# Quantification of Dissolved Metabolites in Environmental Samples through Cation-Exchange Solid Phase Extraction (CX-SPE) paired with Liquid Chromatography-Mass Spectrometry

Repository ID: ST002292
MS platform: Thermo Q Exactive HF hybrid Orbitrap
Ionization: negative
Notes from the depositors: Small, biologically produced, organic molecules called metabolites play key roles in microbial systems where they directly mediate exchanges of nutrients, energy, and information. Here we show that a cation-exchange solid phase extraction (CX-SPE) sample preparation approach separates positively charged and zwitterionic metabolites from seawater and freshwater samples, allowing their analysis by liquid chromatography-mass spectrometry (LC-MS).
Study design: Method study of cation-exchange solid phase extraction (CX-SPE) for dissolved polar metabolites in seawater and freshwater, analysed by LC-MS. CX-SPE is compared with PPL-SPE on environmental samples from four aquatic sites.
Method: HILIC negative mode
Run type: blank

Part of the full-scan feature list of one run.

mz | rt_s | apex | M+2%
136.862 | 597 | 7.0e4 | -
115.029 | 597 | 6.8e4 | -
100.960 | 597 | 6.6e4 | -
118.941 | 597 | 6.5e4 | -
229.072 | 597 | 5.8e4 | -
176.994 | 599 | 1.2e5 | -
207.050 | 599 | 3.8e4 | -
212.134 | 600 | 4.6e4 | -
69.008 | 601 | 1.0e5 | -
118.050 | 601 | 5.9e4 | -
167.053 | 604 | 9.4e4 | -
258.922 | 604 | 3.9e4 | -
364.890 | 605 | 3.9e4 | -
95.984 | 606 | 5.2e4 | -
94.997 | 606 | 5.1e4 | -
143.071 | 606 | 5.0e4 | -
251.995 | 606 | 4.4e4 | -
61.027 | 608 | 7.1e4 | -
66.009 | 609 | 3.2e5 | -
111.055 | 609 | 2.3e5 | -
99.019 | 609 | 2.1e5 | -
65.997 | 609 | 2.0e5 | -
108.056 | 609 | 1.4e5 | -
76.987 | 609 | 1.3e5 | -
69.008 | 609 | 1.2e5 | -
100.039 | 609 | 1.1e5 | -
178.062 | 609 | 7.0e4 | -
123.067 | 609 | 6.9e4 | -
155.036 | 609 | 5.0e4 | -
84.027 | 609 | 4.5e4 | -
187.073 | 609 | 4.0e4 | -
108.019 | 610 | 2.1e5 | -
90.009 | 610 | 1.8e5 | -
210.004 | 610 | 7.7e4 | -
137.046 | 610 | 6.9e4 | -
94.963 | 610 | 5.7e4 | -
79.029 | 610 | 5.6e4 | -
200.057 | 610 | 5.5e4 | -
94.004 | 610 | 5.4e4 | -
211.074 | 610 | 4.3e4 | -
115.014 | 610 | 4.2e4 | -
61.002 | 611 | 2.4e5 | -
207.030 | 611 | 7.9e4 | -
166.014 | 611 | 5.7e4 | -
537.213 | 611 | 3.9e4 | -
163.039 | 611 | 6.1e4 | -
61.116 | 612 | 1.5e5 | -
127.025 | 612 | 7.5e4 | -
213.010 | 612 | 7.0e4 | -
339.121 | 612 | 6.1e4 | -
301.998 | 613 | 4.9e4 | -
61.027 | 613 | 4.5e4 | -
199.098 | 613 | 4.1e4 | -
79.956 | 614 | 2.0e5 | -
179.997 | 614 | 1.0e5 | -
168.024 | 614 | 4.1e4 | -
212.016 | 615 | 6.9e4 | -
177.981 | 617 | 1.4e5 | -
97.971 | 617 | 4.7e4 | -
114.935 | 618 | 1.3e5 | -
125.899 | 619 | 6.4e4 | -
364.890 | 620 | 4.6e4 | -
61.027 | 621 | 6.6e4 | -
227.105 | 621 | 5.0e4 | -
212.019 | 622 | 6.4e4 | -
157.086 | 622 | 4.7e4 | -
214.080 | 624 | 2.5e5 | -
212.131 | 624 | 7.3e4 | -
158.054 | 625 | 3.9e4 | -
84.044 | 625 | 3.7e4 | -
122.035 | 626 | 2.6e5 | -
76.003 | 626 | 6.5e4 | -
135.019 | 626 | 4.4e4 | -
196.064 | 627 | 8.0e4 | -
212.134 | 628 | 6.0e4 | -
94.963 | 629 | 4.9e4 | -
85.028 | 630 | 3.4e5 | -
61.002 | 630 | 3.2e5 | -
229.084 | 630 | 4.4e4 | -
121.059 | 630 | 3.9e4 | -
252.101 | 630 | 3.8e4 | -
178.073 | 631 | 7.3e4 | -
178.062 | 631 | 6.7e4 | -
377.983 | 631 | 6.6e4 | -
201.089 | 631 | 5.6e4 | -
149.083 | 631 | 5.2e4 | -
255.100 | 631 | 4.7e4 | -
207.088 | 631 | 4.4e4 | -
93.017 | 631 | 3.7e4 | -
240.089 | 631 | 3.7e4 | -
181.072 | 631 | 3.7e4 | -
66.009 | 632 | 3.2e5 | -
61.116 | 632 | 1.5e5 | -
179.057 | 632 | 1.2e5 | -
165.040 | 632 | 9.9e4 | -
128.034 | 632 | 6.2e4 | -
117.020 | 632 | 4.9e4 | -
224.094 | 632 | 4.3e4 | -
172.062 | 633 | 1.4e5 | -
243.100 | 633 | 6.5e4 | -
188.057 | 633 | 5.5e4 | -
74.961 | 633 | 4.0e4 | -
300.904 | 633 | 3.8e4 | -
149.046 | 634 | 1.4e5 | -
200.094 | 634 | 1.1e5 | -
227.093 | 634 | 1.0e5 | -
162.078 | 634 | 9.3e4 | -
191.094 | 634 | 7.1e4 | -
137.046 | 634 | 6.1e4 | -
162.030 | 634 | 5.4e4 | -
199.062 | 634 | 5.0e4 | -
211.074 | 634 | 5.0e4 | -
148.062 | 634 | 4.8e4 | -
241.085 | 634 | 4.3e4 | -
257.116 | 634 | 4.2e4 | -
139.062 | 634 | 3.9e4 | -
269.116 | 634 | 3.7e4 | -
147.067 | 635 | 2.1e5 | -
242.105 | 635 | 4.2e4 | -
202.073 | 636 | 1.3e5 | -
210.078 | 636 | 1.0e5 | -
134.071 | 636 | 9.9e4 | -
225.089 | 636 | 9.0e4 | -
169.052 | 636 | 4.5e4 | -
176.046 | 636 | 4.3e4 | -
176.057 | 636 | 4.2e4 | -
192.089 | 636 | 4.1e4 | -
115.050 | 636 | 4.1e4 | -
118.040 | 637 | 3.3e5 | -
122.035 | 637 | 2.9e5 | -
90.009 | 637 | 2.2e5 | -
135.067 | 637 | 1.4e5 | -
119.061 | 637 | 9.0e4 | -
140.046 | 637 | 7.2e4 | -
174.067 | 637 | 7.1e4 | -
205.072 | 637 | 6.4e4 | -
94.040 | 637 | 5.4e4 | -
152.082 | 637 | 4.5e4 | -
180.926 | 637 | 4.2e4 | -
152.046 | 638 | 9.7e4 | -
138.030 | 638 | 9.3e4 | -
126.030 | 638 | 6.6e4 | -
180.077 | 638 | 4.8e4 | -
88.987 | 638 | 4.3e4 | -
366.035 | 638 | 4.0e4 | -
123.067 | 638 | 3.7e4 | -
61.115 | 639 | 1.2e5 | -
61.027 | 639 | 6.7e4 | -
92.032 | 640 | 4.5e4 | -
76.003 | 643 | 6.3e4 | -
79.029 | 643 | 5.9e4 | -
297.154 | 643 | 5.3e4 | -
76.987 | 643 | 4.9e4 | -
135.044 | 643 | 4.4e4 | -
141.030 | 643 | 3.9e4 | -
141.066 | 643 | 3.8e4 | -
146.046 | 643 | 3.7e4 | -
114.935 | 644 | 1.2e5 | -
125.899 | 644 | 7.8e4 | -
212.133 | 644 | 6.0e4 | -
156.066 | 644 | 4.4e4 | -
61.116 | 645 | 1.3e5 | -
61.027 | 645 | 5.8e4 | -
215.010 | 645 | 4.6e4 | -
92.927 | 646 | 3.9e4 | -
156.951 | 648 | 3.8e4 | -
212.017 | 650 | 6.5e4 | -
237.090 | 650 | 5.1e4 | -
217.072 | 650 | 5.0e4 | -
176.057 | 650 | 4.1e4 | -
204.089 | 650 | 4.0e4 | -
224.093 | 650 | 3.9e4 | -
76.003 | 651 | 5.8e4 | -
61.037 | 651 | 4.7e4 | -
99.044 | 652 | 1.3e5 | -
94.997 | 652 | 5.0e4 | -
200.057 | 652 | 4.7e4 | -
188.057 | 653 | 5.5e4 | -
170.045 | 653 | 5.0e4 | -
113.023 | 653 | 3.8e4 | -
417.976 | 653 | 3.7e4 | -
229.084 | 654 | 3.9e4 | -
114.935 | 655 | 1.3e5 | -
167.053 | 655 | 7.0e4 | -
95.984 | 655 | 3.8e4 | -
199.007 | 656 | 7.5e4 | -
146.965 | 657 | 1.5e5 | -
119.946 | 657 | 6.4e4 | -
400.868 | 657 | 4.7e4 | -
94.996 | 658 | 5.4e4 | -
145.983 | 659 | 4.1e4 | -
61.027 | 660 | 7.0e4 | -
114.004 | 661 | 1.3e5 | -
243.100 | 661 | 3.8e4 | -
229.018 | 662 | 1.5e5 | -
114.935 | 662 | 1.3e5 | -
227.097 | 662 | 5.9e4 | -
167.053 | 662 | 5.1e4 | -
98.966 | 662 | 4.1e4 | -
74.961 | 662 | 4.0e4 | -
